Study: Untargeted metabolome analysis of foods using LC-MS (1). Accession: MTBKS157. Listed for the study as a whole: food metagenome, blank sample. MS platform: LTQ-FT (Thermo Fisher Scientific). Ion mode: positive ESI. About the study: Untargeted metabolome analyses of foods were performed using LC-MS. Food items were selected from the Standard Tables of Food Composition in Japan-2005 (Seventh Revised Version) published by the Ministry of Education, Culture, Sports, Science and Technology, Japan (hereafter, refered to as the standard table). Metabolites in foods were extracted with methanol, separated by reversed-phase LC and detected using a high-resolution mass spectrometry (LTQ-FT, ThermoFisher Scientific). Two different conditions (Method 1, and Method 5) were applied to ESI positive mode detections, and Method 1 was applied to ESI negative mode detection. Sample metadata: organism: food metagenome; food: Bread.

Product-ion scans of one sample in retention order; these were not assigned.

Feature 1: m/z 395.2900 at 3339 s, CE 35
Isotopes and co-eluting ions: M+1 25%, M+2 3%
│ mass │ Height │
│ 360.3657 │ 184 │
│ 377.3337 │ 169 │
│ 378.3018 │ 1000 │

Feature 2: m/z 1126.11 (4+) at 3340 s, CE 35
│ mass │ Height │
│ 997.1348 │ 234 │
│ 1021.3066 │ 345 │
│ 1042.6078 │ 343 │
│ 1049.6470 │ 491 │
│ 1073.7299 │ 149 │
│ 1077.9042 │ 410 │
│ 1095.1777 │ 165 │
│ 1099.7006 │ 283 │
│ 1290.8428 │ 252 │
│ 1291.4858 │ 149 │
│ 1329.1622 │ 1000 │
│ 1399.0314 │ 497 │
│ 1399.7325 │ 92 │
│ 1437.2167 │ 155 │
│ 1961.9213 │ 130 │
│ 1965.2356 │ 267 │
│ 1970.5570 │ 164 │
│ 1993.0179 │ 299 │

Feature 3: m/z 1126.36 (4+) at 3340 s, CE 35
│ mass │ Height │
│ 1021.3071 │ 173 │
│ 1049.5912 │ 207 │
│ 1078.1843 │ 309 │
│ 1329.1273 │ 348 │
│ 1329.8921 │ 142 │
│ 1399.3060 │ 212 │
│ 1915.4447 │ 540 │
│ 1932.6598 │ 152 │
│ 1941.7010 │ 247 │
│ 1956.1095 │ 151 │
│ 1961.6366 │ 486 │
│ 1971.2512 │ 150 │
│ 1981.8782 │ 202 │
│ 1985.1770 │ 1000 │
│ 1990.8248 │ 215 │
│ 1991.4462 │ 334 │
│ 1994.0060 │ 300 │
│ 1997.0714 │ 737 │

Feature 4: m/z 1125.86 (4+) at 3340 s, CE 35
│ mass │ Height │
│ 997.0165 │ 281 │
│ 1021.1365 │ 158 │
│ 1042.5885 │ 313 │
│ 1045.2032 │ 92 │
│ 1049.5096 │ 452 │
│ 1073.3130 │ 121 │
│ 1077.8142 │ 379 │
│ 1094.9792 │ 130 │
│ 1099.5925 │ 280 │
│ 1290.9476 │ 413 │
│ 1329.0721 │ 1000 │
│ 1399.0543 │ 592 │
│ 1436.9241 │ 218 │
│ 1957.6189 │ 167 │
│ 1966.6057 │ 198 │
│ 1983.8080 │ 176 │
│ 1990.2826 │ 366 │
│ 1998.8143 │ 588 │

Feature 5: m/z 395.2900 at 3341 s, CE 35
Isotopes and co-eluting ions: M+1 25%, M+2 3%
│ mass │ Height │
│ 361.2776 │ 186 │
│ 377.3094 │ 55 │
│ 379.3122 │ 1000 │

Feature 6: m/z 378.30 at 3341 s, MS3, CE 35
│ mass │ Height │
│ 331.2171 │ 94 │
│ 360.2822 │ 1000 │
│ 361.3580 │ 68 │

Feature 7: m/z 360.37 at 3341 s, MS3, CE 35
│ mass │ Height │
│ 218.1988 │ 32 │
│ 245.0385 │ 55 │
│ 246.2307 │ 140 │
│ 273.1175 │ 124 │
│ 274.2832 │ 54 │
│ 275.1895 │ 52 │
│ 313.2123 │ 42 │
│ 330.3546 │ 147 │
│ 331.2734 │ 1000 │
│ 342.0229 │ 40 │
│ 343.2412 │ 101 │

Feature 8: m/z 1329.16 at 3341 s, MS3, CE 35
│ mass │ Height │
│ 947.6349 │ 460 │
│ 979.2094 │ 137 │
│ 1035.7684 │ 173 │
│ 1073.6300 │ 155 │
│ 1110.8662 │ 139 │
│ 1116.9211 │ 236 │
│ 1179.4741 │ 510 │
│ 1198.4619 │ 289 │
│ 1215.2512 │ 141 │
│ 1224.8220 │ 316 │
│ 1249.2163 │ 224 │
│ 1257.8533 │ 628 │
│ 1285.3484 │ 156 │
│ 1287.3967 │ 261 │
│ 1291.2273 │ 246 │
│ 1296.7532 │ 1000 │
│ 1313.7827 │ 163 │
│ 1314.5154 │ 141 │

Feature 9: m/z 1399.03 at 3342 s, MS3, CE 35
│ mass │ Height │
│ 832.4088 │ 85 │
│ 944.9288 │ 183 │
│ 1089.6287 │ 159 │
│ 1109.6851 │ 38 │
│ 1112.8230 │ 110 │
│ 1153.5304 │ 89 │
│ 1224.6349 │ 213 │
│ 1227.7988 │ 358 │
│ 1252.1750 │ 496 │
│ 1275.2340 │ 205 │
│ 1281.6775 │ 417 │
│ 1287.7383 │ 110 │
│ 1321.7119 │ 144 │
│ 1328.9929 │ 201 │
│ 1361.1721 │ 1000 │
│ 1372.9536 │ 498 │

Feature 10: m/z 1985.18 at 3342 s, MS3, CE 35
│ mass │ Height │
│ 1778.1382 │ 106 │
│ 1848.9431 │ 448 │
│ 1865.2874 │ 55 │
│ 1881.0908 │ 43 │
│ 1890.0737 │ 509 │
│ 1892.2751 │ 385 │
│ 1898.7915 │ 44 │
│ 1910.5405 │ 134 │
│ 1913.6863 │ 87 │
│ 1917.9563 │ 382 │
│ 1928.3997 │ 53 │
│ 1951.1384 │ 172 │
│ 1952.1316 │ 49 │
│ 1959.2278 │ 284 │
│ 1967.3289 │ 355 │
│ 1974.0024 │ 599 │
│ 1980.6184 │ 70 │
│ 1983.3625 │ 1000 │

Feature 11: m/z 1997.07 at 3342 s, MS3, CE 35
│ mass │ Height │
│ 1813.6404 │ 46 │
│ 1821.2004 │ 62 │
│ 1838.8086 │ 171 │
│ 1911.4490 │ 60 │
│ 1932.5181 │ 101 │
│ 1940.3872 │ 250 │
│ 1948.7419 │ 95 │
│ 1960.3154 │ 713 │
│ 1963.9204 │ 99 │
│ 1966.5359 │ 68 │
│ 1970.8733 │ 55 │
│ 1978.7510 │ 46 │
│ 1981.4695 │ 165 │
│ 1988.0439 │ 170 │
│ 1989.0413 │ 87 │
│ 1992.1243 │ 264 │
│ 1994.0881 │ 1000 │
│ 1995.3726 │ 121 │

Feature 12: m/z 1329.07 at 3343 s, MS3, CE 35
│ mass │ Height │
│ 767.4443 │ 183 │
│ 880.4993 │ 282 │
│ 888.1384 │ 184 │
│ 947.5938 │ 331 │
│ 979.7067 │ 176 │
│ 1018.1403 │ 298 │
│ 1073.7141 │ 273 │
│ 1215.7627 │ 159 │
│ 1224.9136 │ 495 │
│ 1239.7535 │ 149 │
│ 1258.5414 │ 188 │
│ 1284.4863 │ 167 │
│ 1290.6948 │ 769 │
│ 1296.2458 │ 1000 │
│ 1296.9326 │ 269 │
│ 1308.7125 │ 147 │
│ 1313.8770 │ 411 │
│ 1316.9790 │ 241 │

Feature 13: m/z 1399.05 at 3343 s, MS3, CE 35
│ mass │ Height │
│ 903.7917 │ 118 │
│ 947.5942 │ 292 │
│ 1131.1740 │ 340 │
│ 1173.3940 │ 189 │
│ 1188.2946 │ 148 │
│ 1224.9032 │ 245 │
│ 1258.3998 │ 141 │
│ 1278.4810 │ 114 │
│ 1316.8075 │ 192 │
│ 1323.1381 │ 200 │
│ 1328.7783 │ 779 │
│ 1330.3091 │ 227 │
│ 1331.7195 │ 247 │
│ 1333.2505 │ 182 │
│ 1355.8043 │ 338 │
│ 1361.3352 │ 1000 │
│ 1375.8303 │ 245 │
│ 1383.3246 │ 160 │

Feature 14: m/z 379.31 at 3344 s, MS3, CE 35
│ mass │ Height │
│ 332.3343 │ 113 │
│ 359.2982 │ 38 │
│ 361.2912 │ 1000 │
│ 362.4403 │ 95 │

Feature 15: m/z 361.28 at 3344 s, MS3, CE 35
│ mass │ Height │
│ 193.1543 │ 44 │
│ 234.3707 │ 41 │
│ 246.1859 │ 75 │
│ 247.1150 │ 91 │
│ 256.2851 │ 33 │
│ 257.2440 │ 43 │
│ 274.2626 │ 41 │
│ 275.1613 │ 98 │
│ 276.4420 │ 36 │
│ 314.2995 │ 75 │
│ 331.2321 │ 135 │
│ 332.3961 │ 1000 │
│ 343.3625 │ 144 │
│ 344.2069 │ 110 │

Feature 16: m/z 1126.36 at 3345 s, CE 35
│ mass │ Height │
│ 516.4388 │ 50 │
│ 968.8984 │ 94 │
│ 996.6680 │ 89 │
│ 997.3928 │ 497 │
│ 1002.7850 │ 74 │
│ 1021.4634 │ 871 │
│ 1036.0059 │ 67 │
│ 1036.8086 │ 40 │
│ 1042.8035 │ 570 │
│ 1045.3967 │ 44 │
│ 1049.7473 │ 978 │
│ 1071.1733 │ 79 │
│ 1073.7622 │ 154 │
│ 1078.0701 │ 1000 │
│ 1091.0398 │ 79 │
│ 1092.8828 │ 120 │
│ 1095.3198 │ 335 │
│ 1099.7449 │ 617 │

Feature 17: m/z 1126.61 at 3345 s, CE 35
│ mass │ Height │
│ 888.1733 │ 145 │
│ 997.2549 │ 724 │
│ 1002.7396 │ 84 │
│ 1021.5938 │ 946 │
│ 1036.3088 │ 120 │
│ 1042.7642 │ 817 │
│ 1045.4287 │ 50 │
│ 1049.3396 │ 310 │
│ 1050.0020 │ 1000 │
│ 1071.1877 │ 82 │
│ 1073.4080 │ 65 │
│ 1074.4202 │ 62 │
│ 1077.8628 │ 814 │
│ 1078.4907 │ 441 │
│ 1095.1770 │ 433 │
│ 1095.9563 │ 89 │
│ 1099.5818 │ 351 │
│ 1100.3152 │ 246 │

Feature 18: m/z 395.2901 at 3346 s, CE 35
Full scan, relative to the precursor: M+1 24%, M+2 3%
│ mass │ Height │
│ 361.3010 │ 165 │
│ 377.3484 │ 49 │
│ 379.2529 │ 1000 │

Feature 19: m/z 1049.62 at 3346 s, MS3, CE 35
│ mass │ Height │
│ 766.5438 │ 67 │
│ 832.4739 │ 60 │
│ 912.2050 │ 42 │
│ 968.6555 │ 221 │
│ 997.0710 │ 861 │
│ 997.7712 │ 68 │
│ 1014.5439 │ 117 │
│ 1021.3164 │ 1000 │
│ 1022.3328 │ 161 │
│ 1030.9092 │ 52 │
│ 1036.3838 │ 74 │

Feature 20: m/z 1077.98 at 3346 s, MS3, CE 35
│ mass │ Height │
│ 388.0081 │ 59 │
│ 993.1362 │ 32 │
│ 996.9463 │ 156 │
│ 1003.3091 │ 60 │
│ 1021.5900 │ 124 │
│ 1042.5612 │ 151 │
│ 1045.6155 │ 65 │
│ 1049.3862 │ 1000 │
│ 1050.3496 │ 37 │

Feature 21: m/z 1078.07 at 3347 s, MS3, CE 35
│ mass │ Height │
│ 888.2882 │ 197 │
│ 922.4967 │ 66 │
│ 937.4370 │ 196 │
│ 963.9747 │ 205 │
│ 996.5825 │ 425 │
│ 997.3015 │ 239 │
│ 1003.0425 │ 75 │
│ 1021.1080 │ 836 │
│ 1024.8445 │ 39 │
│ 1035.8751 │ 126 │
│ 1042.4672 │ 1000 │
│ 1049.7146 │ 755 │

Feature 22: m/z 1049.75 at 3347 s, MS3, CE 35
│ mass │ Height │
│ 546.6768 │ 43 │
│ 864.9155 │ 34 │
│ 947.6040 │ 58 │
│ 948.6154 │ 65 │
│ 968.4314 │ 180 │
│ 969.0757 │ 118 │
│ 990.0441 │ 62 │
│ 993.3910 │ 73 │
│ 997.1890 │ 1000 │
│ 1013.4210 │ 44 │
│ 1021.3290 │ 997 │
│ 1023.5583 │ 76 │
│ 1035.5925 │ 80 │

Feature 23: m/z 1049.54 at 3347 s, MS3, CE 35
│ mass │ Height │
│ 523.1050 │ 58 │
│ 864.9597 │ 152 │
│ 903.2444 │ 69 │
│ 907.6046 │ 101 │
│ 963.7415 │ 54 │
│ 968.1967 │ 185 │
│ 997.1155 │ 1000 │
│ 998.1484 │ 63 │
│ 1003.2692 │ 47 │
│ 1021.1211 │ 744 │
│ 1023.4697 │ 78 │
│ 1029.9955 │ 97 │
│ 1038.6523 │ 66 │

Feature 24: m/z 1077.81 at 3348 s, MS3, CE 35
│ mass │ Height │
│ 837.3092 │ 37 │
│ 991.2102 │ 82 │
│ 1021.4164 │ 421 │
│ 1033.8845 │ 185 │
│ 1045.1877 │ 105 │
│ 1049.4712 │ 1000 │

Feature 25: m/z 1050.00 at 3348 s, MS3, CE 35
│ mass │ Height │
│ 720.5577 │ 33 │
│ 944.0004 │ 80 │
│ 993.4993 │ 78 │
│ 997.2544 │ 567 │
│ 1021.5374 │ 1000 │
│ 1036.0022 │ 33 │
│ 1038.8156 │ 113 │

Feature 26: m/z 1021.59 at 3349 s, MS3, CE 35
│ mass │ Height │
│ 548.5448 │ 127 │
│ 586.5248 │ 84 │
│ 606.3929 │ 153 │
│ 702.4501 │ 95 │
│ 793.2512 │ 79 │
│ 807.1732 │ 127 │
│ 853.3561 │ 120 │
│ 897.1848 │ 206 │
│ 919.6399 │ 1000 │
│ 944.0139 │ 702 │
│ 947.6835 │ 191 │
│ 968.5671 │ 877 │
│ 978.5336 │ 131 │
│ 988.4226 │ 291 │
│ 992.4396 │ 207 │
│ 1006.4430 │ 362 │
│ 1008.5261 │ 351 │
│ 1010.3479 │ 919 │

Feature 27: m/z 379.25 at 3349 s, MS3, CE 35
│ mass │ Height │
│ 332.3282 │ 57 │
│ 359.2544 │ 38 │
│ 361.2987 │ 1000 │
│ 362.3492 │ 106 │

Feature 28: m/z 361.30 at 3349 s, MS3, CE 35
│ mass │ Height │
│ 178.0720 │ 40 │
│ 218.0131 │ 34 │
│ 247.2496 │ 109 │
│ 275.2589 │ 115 │
│ 276.3444 │ 53 │
│ 292.5464 │ 44 │
│ 315.4860 │ 32 │
│ 331.1909 │ 132 │
│ 332.2815 │ 1000 │
│ 343.6736 │ 36 │
│ 344.2983 │ 86 │

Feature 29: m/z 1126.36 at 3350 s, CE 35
│ mass │ Height │
│ 516.4277 │ 45 │
│ 888.1658 │ 38 │
│ 968.9961 │ 44 │
│ 997.2184 │ 540 │
│ 1002.8455 │ 49 │
│ 1021.3575 │ 696 │
│ 1022.0421 │ 157 │
│ 1035.8613 │ 112 │
│ 1042.7581 │ 540 │
│ 1049.7594 │ 952 │
│ 1050.6160 │ 35 │
│ 1071.0521 │ 95 │
│ 1073.6057 │ 222 │
│ 1078.0095 │ 1000 │
│ 1090.7263 │ 68 │
│ 1095.1119 │ 268 │
│ 1095.7601 │ 45 │
│ 1099.9738 │ 468 │

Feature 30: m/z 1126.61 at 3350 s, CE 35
│ mass │ Height │
│ 888.6373 │ 47 │
│ 943.7350 │ 38 │
│ 968.4958 │ 64 │
│ 997.4928 │ 352 │
│ 1003.1545 │ 59 │
│ 1021.5337 │ 753 │
│ 1035.8015 │ 62 │
│ 1036.6360 │ 48 │
│ 1038.1821 │ 54 │
│ 1042.7583 │ 508 │
│ 1045.4780 │ 50 │
│ 1049.7612 │ 1000 │
│ 1050.7386 │ 37 │
│ 1073.8667 │ 150 │
│ 1078.0450 │ 752 │
│ 1078.9163 │ 54 │
│ 1095.4980 │ 344 │
│ 1099.8831 │ 468 │
